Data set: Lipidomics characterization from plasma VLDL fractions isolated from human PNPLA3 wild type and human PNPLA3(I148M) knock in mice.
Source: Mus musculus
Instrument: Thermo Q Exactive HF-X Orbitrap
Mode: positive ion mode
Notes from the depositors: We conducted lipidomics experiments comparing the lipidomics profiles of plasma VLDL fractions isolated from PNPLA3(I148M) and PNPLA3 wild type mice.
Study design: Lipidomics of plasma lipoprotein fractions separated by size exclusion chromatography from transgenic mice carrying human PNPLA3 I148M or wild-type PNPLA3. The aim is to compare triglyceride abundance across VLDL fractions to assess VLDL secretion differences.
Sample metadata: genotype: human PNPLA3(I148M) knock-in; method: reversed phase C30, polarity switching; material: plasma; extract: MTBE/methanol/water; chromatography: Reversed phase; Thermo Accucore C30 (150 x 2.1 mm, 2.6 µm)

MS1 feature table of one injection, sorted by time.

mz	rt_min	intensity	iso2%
321.241	1.74	1.0e5	-
387.191	1.77	2.0e5	-
289.257	1.77	8.6e4	-
417.405	1.78	2.3e5	-
416.206	1.78	1.9e5	-
707.283	1.78	1.6e5	-
402.227	1.80	1.5e5	-
311.209	1.86	2.9e5	-
326.245	1.86	9.1e4	-
211.110	1.87	3.2e5	-
232.112	1.87	1.5e5	-
291.232	1.89	2.8e5	-
289.154	1.89	2.1e5	-
309.242	1.89	1.5e5	-
313.143	1.89	1.2e5	-
385.379	1.89	1.2e5	-
326.269	1.89	1.0e5	-
331.225	1.89	8.9e4	-
330.180	1.90	2.5e5	-
271.115	1.90	9.1e4	-
269.247	1.92	1.1e5	-
421.233	1.93	1.9e5	-
223.097	1.93	1.1e5	-
323.197	1.95	1.1e5	-
265.143	1.96	2.1e5	-
579.293	1.96	1.9e5	-
367.223	1.96	1.4e5	-
338.232	1.96	1.4e5	-
383.204	1.96	1.0e5	-
317.115	1.98	2.6e5	-
302.305	1.98	2.4e5	-
205.086	1.98	1.6e5	-
443.421	1.98	1.5e5	-
316.321	1.98	1.5e5	-
352.212	1.98	1.3e5	-
209.081	1.99	2.8e5	-
308.279	2.02	1.1e5	-
664.464	2.02	9.4e4	-
300.290	2.02	8.9e4	-
620.437	2.05	1.5e5	-
576.411	2.07	2.0e5	-
457.418	2.12	1.1e5	-
328.321	2.12	8.9e4	-
820.599	2.12	8.7e4	-
488.359	2.13	2.2e5	-
532.385	2.13	2.1e5	-
484.385	2.13	1.5e5	-
228.269	2.13	9.0e4	-
444.332	2.14	1.6e5	-
291.253	2.14	8.9e4	-
388.398	2.16	2.5e5	-
528.411	2.16	1.3e5	-
400.306	2.17	1.2e5	-
440.359	2.19	1.8e5	-
258.279	2.19	1.2e5	-
577.385	2.23	2.3e5	-
396.332	2.23	1.8e5	-
269.209	2.25	1.7e5	-
343.368	2.26	1.6e5	-
483.433	2.28	9.0e4	-
445.400	2.28	8.5e4	-
247.227	2.31	9.0e4	-
290.075	2.34	8.8e4	-
388.398	2.43	2.6e5	-
369.384	2.43	1.7e5	-
306.272	2.43	9.0e4	-
329.211	2.48	1.7e5	-
634.454	2.52	9.9e4	-
415.390	2.54	8.7e4	-
546.401	2.55	1.2e5	-
326.378	2.57	1.8e5	-
306.264	2.57	1.6e5	-
429.405	2.57	1.5e5	-
289.237	2.57	1.5e5	-
590.427	2.57	1.2e5	-
482.325	2.57	8.6e4	-
311.219	2.58	1.5e5	-
502.374	2.63	1.1e5	-
458.348	2.67	1.0e5	-
266.284	2.72	1.7e5	-
448.338	2.72	9.2e4	-
369.261	2.72	8.7e4	-
293.247	2.73	2.3e5	-
315.229	2.73	1.6e5	-
275.237	2.73	1.0e5	-
455.421	2.75	1.1e5	-
291.231	2.81	9.3e4	-
284.331	2.87	3.1e5	-
619.445	3.01	3.3e5	-
620.448	3.06	1.3e5	-
242.284	3.15	2.7e5	-
311.256	3.15	1.5e5	-
306.300	3.15	9.1e4	-
312.326	3.21	2.7e5	-
485.468	3.21	1.4e5	-
261.066	3.24	3.0e5	-
256.087	3.24	1.6e5	-
305.157	3.24	1.2e5	-
720.526	3.36	1.2e5	-
371.400	3.37	1.1e5	-
676.500	3.39	2.1e5	-
242.248	3.39	1.0e5	-
633.478	3.42	1.2e5	-
632.474	3.46	3.3e5	-
297.240	3.46	2.0e5	-
425.287	3.57	2.0e5	-
270.279	3.57	8.9e4	-
420.332	3.58	1.8e5	-
483.368	3.60	1.1e5	-
684.445	3.63	2.3e5	-
392.314	3.63	1.3e5	-
439.341	3.64	3.0e5	-
395.316	3.67	1.7e5	-
461.324	3.67	1.3e5	-
352.285	3.67	1.3e5	-
697.363	3.67	8.6e4	-
637.306	3.69	2.5e5	-
440.372	3.69	1.3e5	-
339.252	3.70	1.1e5	-
368.316	3.75	1.2e5	-
470.351	3.81	1.0e5	-
573.901	4.19	2.6e5	-
407.256	4.24	1.2e5	-
447.248	4.24	1.2e5	-
425.267	4.24	9.7e4	-
299.258	4.27	1.2e5	-
368.425	4.28	1.7e5	-
285.298	4.34	2.4e5	-
554.177	4.34	2.2e5	34
371.101	4.37	1.5e5	-
448.338	4.39	1.0e5	-
261.131	4.42	3.0e5	-
305.157	4.42	2.6e5	-
266.223	4.42	1.1e5	-
531.387	4.42	1.1e5	-
575.414	4.42	1.0e5	-
429.319	4.43	9.7e4	-
314.342	4.46	3.2e5	-
487.361	4.48	1.6e5	-
415.303	4.49	9.3e4	-
204.134	4.49	8.6e4	-
374.363	4.61	2.3e5	-
487.484	4.66	1.0e5	-
270.316	4.78	1.8e5	-
320.316	5.01	2.9e5	-
391.342	5.12	8.5e4	-
339.139	5.19	8.7e4	-
384.448	5.43	9.2e4	-
208.170	5.61	1.2e5	-
209.154	5.63	2.8e5	-
431.384	5.64	2.6e5	-
430.364	5.66	2.5e5	-
564.447	5.95	1.2e5	-
520.421	6.04	1.4e5	-
629.196	6.09	1.6e5	-
628.195	6.13	3.1e5	-
476.395	6.15	1.1e5	-
339.287	6.15	9.2e4	-
630.193	6.16	1.1e5	-
386.327	6.21	9.4e4	-
378.358	6.45	9.3e4	-
488.395	6.48	1.4e5	-
241.070	6.48	8.5e4	-
323.219	6.49	8.9e4	-
309.204	6.51	8.8e4	-
493.350	6.52	1.1e5	-
223.070	6.54	1.3e5	-
281.122	6.54	1.2e5	-
517.257	6.54	9.9e4	-
344.176	6.55	1.1e5	-
475.394	6.55	9.9e4	-
450.379	6.57	1.0e5	-
298.311	6.57	9.4e4	-
368.425	6.58	1.5e5	-
339.373	6.58	1.0e5	-
717.613	6.63	1.8e5	-
216.146	6.63	8.7e4	-
384.347	6.64	3.2e5	-
470.351	6.64	1.2e5	-
629.503	6.65	2.2e5	-
616.491	6.65	9.3e4	-
345.188	6.68	8.9e4	-
760.578	6.70	2.3e5	-
776.574	6.70	1.9e5	-
747.566	6.70	1.7e5	-
309.167	6.70	9.4e4	-
308.279	6.70	8.6e4	-
398.363	6.71	9.7e4	-
293.172	6.71	9.4e4	-
368.316	6.71	9.2e4	-
497.424	6.73	2.4e5	-
448.338	6.73	1.4e5	-
542.427	6.73	1.4e5	-
231.159	6.73	1.2e5	-
309.228	6.73	1.1e5	-
385.293	6.73	1.0e5	-
791.593	6.74	1.3e5	-
224.852	6.74	8.6e4	-
601.472	6.76	2.2e5	-
820.600	6.76	1.2e5	-
732.547	6.77	2.7e5	-
453.398	6.77	2.0e5	-
301.162	6.77	1.1e5	-
440.385	6.77	9.0e4	-
572.464	6.79	9.8e4	-
510.401	6.79	8.6e4	-
454.293	6.80	3.3e5	-
540.411	6.80	9.3e4	-
268.102	6.80	9.1e4	-
347.058	6.80	9.0e4	-
261.242	6.80	8.9e4	-
338.217	6.80	8.7e4	-
336.326	6.82	2.2e5	-
513.419	6.82	2.0e5	-
269.210	6.82	1.0e5	-
529.325	6.82	1.0e5	-
260.135	6.82	9.7e4	-
320.036	6.82	9.3e4	-
266.148	6.82	9.3e4	-
436.342	6.83	2.2e5	-
803.544	6.83	1.3e5	-
392.337	6.83	1.1e5	-
457.350	6.83	9.3e4	-
520.333	6.83	8.9e4	-
287.147	6.83	8.6e4	-
557.446	6.85	2.5e5	-
479.348	6.85	1.9e5	-
429.240	6.85	1.8e5	-
834.615	6.85	1.5e5	-
761.582	6.85	1.1e5	-
716.552	6.86	3.4e5	-
425.367	6.86	1.8e5	-
328.285	6.86	1.5e5	-
435.322	6.86	9.0e4	-
228.146	6.86	8.6e4	-
703.541	6.88	2.4e5	-
381.340	6.88	1.4e5	-
370.332	6.88	1.0e5	-
790.589	6.89	2.5e5	-
496.385	6.89	1.2e5	-
378.321	6.89	1.0e5	-
245.172	6.89	9.9e4	-
848.631	6.89	9.3e4	-
701.548	6.89	8.6e4	-
480.391	6.91	1.1e5	-
224.848	6.91	9.0e4	-
420.368	6.93	1.7e5	-
660.517	6.93	1.0e5	-
211.169	6.93	9.6e4	-
685.621	6.93	9.0e4	-
339.051	6.95	9.0e4	-
388.342	6.97	1.9e5	-
297.203	6.97	1.1e5	-
353.193	6.97	8.5e4	-
340.332	6.98	9.2e4	-
309.203	7.00	1.0e5	-
429.319	7.00	9.7e4	-
216.160	7.00	9.5e4	-
327.202	7.01	9.7e4	-
204.160	7.04	1.2e5	-
266.139	7.04	1.0e5	-
245.194	7.07	1.1e5	-
385.293	7.07	9.7e4	-
305.029	7.07	9.4e4	-
310.235	7.07	8.5e4	-
309.131	7.09	8.9e4	-
251.223	7.10	1.1e5	-
378.358	7.10	9.4e4	-
227.212	7.10	9.4e4	-
220.935	7.12	9.7e4	-
528.438	7.13	9.9e4	-
230.175	7.13	9.2e4	-
740.700	7.13	9.2e4	-
440.385	7.16	9.4e4	-
259.206	7.16	9.4e4	-
356.285	7.16	9.3e4	-
804.605	7.17	1.3e5	-
203.150	7.17	1.2e5	-
309.228	7.19	9.1e4	-
213.171	7.21	8.8e4	-
323.146	7.21	8.6e4	-
733.550	7.22	9.5e4	-
541.451	7.24	2.8e5	-
760.668	7.24	2.2e5	-
769.715	7.24	1.7e5	-
307.249	7.24	9.3e4	-
717.556	7.25	1.4e5	-
256.227	7.25	1.1e5	-
785.688	7.25	1.0e5	-
310.310	7.25	9.6e4	-
392.373	7.26	1.6e5	-
452.358	7.26	1.4e5	-
283.188	7.26	1.1e5	-
524.419	7.26	8.7e4	-
739.704	7.26	8.7e4	-
787.667	7.28	9.0e4	-
770.718	7.28	8.5e4	-
353.155	7.28	8.5e4	-
684.661	7.29	1.4e5	-
364.305	7.29	1.3e5	-
309.167	7.29	9.9e4	-
464.395	7.29	9.4e4	-
391.342	7.29	8.6e4	-
761.694	7.31	2.2e5	-
716.631	7.31	1.8e5	-
701.691	7.31	1.1e5	-
353.324	7.31	1.0e5	-
224.849	7.31	9.9e4	-
786.686	7.32	1.1e5	-
240.181	7.32	8.6e4	-
333.240	7.32	8.5e4	-
293.270	7.32	8.5e4	-
666.602	7.34	1.9e5	-
293.209	7.34	9.3e4	-
475.394	7.35	1.0e5	-
361.184	7.35	8.8e4	-
679.636	7.37	3.1e5	-
747.683	7.37	2.7e5	-
353.303	7.37	2.1e5	-
720.653	7.37	1.4e5	-
406.353	7.37	1.0e5	-
211.093	7.37	9.7e4	-
759.673	7.38	1.6e5	-
457.350	7.40	9.8e4	-
725.688	7.41	2.5e5	-
707.170	7.41	1.1e5	-
338.217	7.43	1.2e5	-
719.609	7.43	1.1e5	-
227.212	7.43	1.0e5	-
320.036	7.43	9.9e4	-
437.361	7.46	1.8e5	-
378.321	7.52	9.9e4	-
407.334	7.53	1.3e5	-
287.147	7.53	9.5e4	-
306.031	7.53	8.6e4	-
409.312	7.56	2.3e5	-
215.176	7.56	8.9e4	-
684.613	7.58	2.2e5	-
875.757	7.58	1.7e5	-
786.686	7.58	1.3e5	-
409.372	7.58	1.2e5	-
701.548	7.58	1.1e5	-
256.154	7.58	9.0e4	-
353.193	7.58	8.9e4	-
726.612	7.59	1.7e5	-
478.411	7.59	1.2e5	-
455.296	7.59	1.0e5	-
701.691	7.59	1.0e5	-
762.694	7.59	9.2e4	-
432.238	7.59	8.8e4	-
760.697	7.61	1.9e5	-
270.243	7.62	1.9e5	-
549.536	7.62	9.5e4	-
381.341	7.64	1.0e5	-
398.363	7.64	1.0e5	-
726.693	7.64	9.7e4	-
458.339	7.64	9.3e4	-
706.642	7.64	9.1e4	-
293.270	7.64	8.8e4	-
293.209	7.67	9.8e4	-
240.181	7.68	9.1e4	-
492.403	7.70	2.0e5	-
876.760	7.70	9.3e4	-
476.307	7.73	9.2e4	-
313.162	7.74	9.4e4	-
347.058	7.74	8.7e4	-
470.421	7.75	2.4e5	-
295.249	7.78	8.8e4	-
510.404	7.81	1.1e5	-
226.099	7.83	9.8e4	-
355.368	7.83	8.6e4	-
368.425	7.86	1.1e5	-
266.173	7.87	1.6e5	-
266.197	7.87	1.0e5	-
333.240	7.87	1.0e5	-
265.091	7.87	9.9e4	-
229.105	7.87	9.7e4	-
505.510	7.87	9.5e4	-
287.183	7.87	8.4e4	-
270.156	7.89	9.9e4	-
346.056	7.89	8.8e4	-
496.385	7.89	8.4e4	-
338.217	7.92	9.3e4	-
251.223	7.92	8.8e4	-
419.316	7.98	1.4e5	-
512.302	7.98	9.5e4	-
423.345	8.01	2.2e5	-
302.234	8.01	1.1e5	-
256.154	8.01	8.4e4	-
295.224	8.02	9.1e4	-
675.677	8.04	9.6e4	-
249.146	8.04	9.5e4	-
368.316	8.05	9.5e4	-
333.153	8.05	8.5e4	-
250.130	8.06	9.0e4	-
295.249	8.06	8.4e4	-
378.321	8.08	8.4e4	-
220.935	8.11	1.2e5	-
269.210	8.11	9.0e4	-
204.124	8.12	8.8e4	-
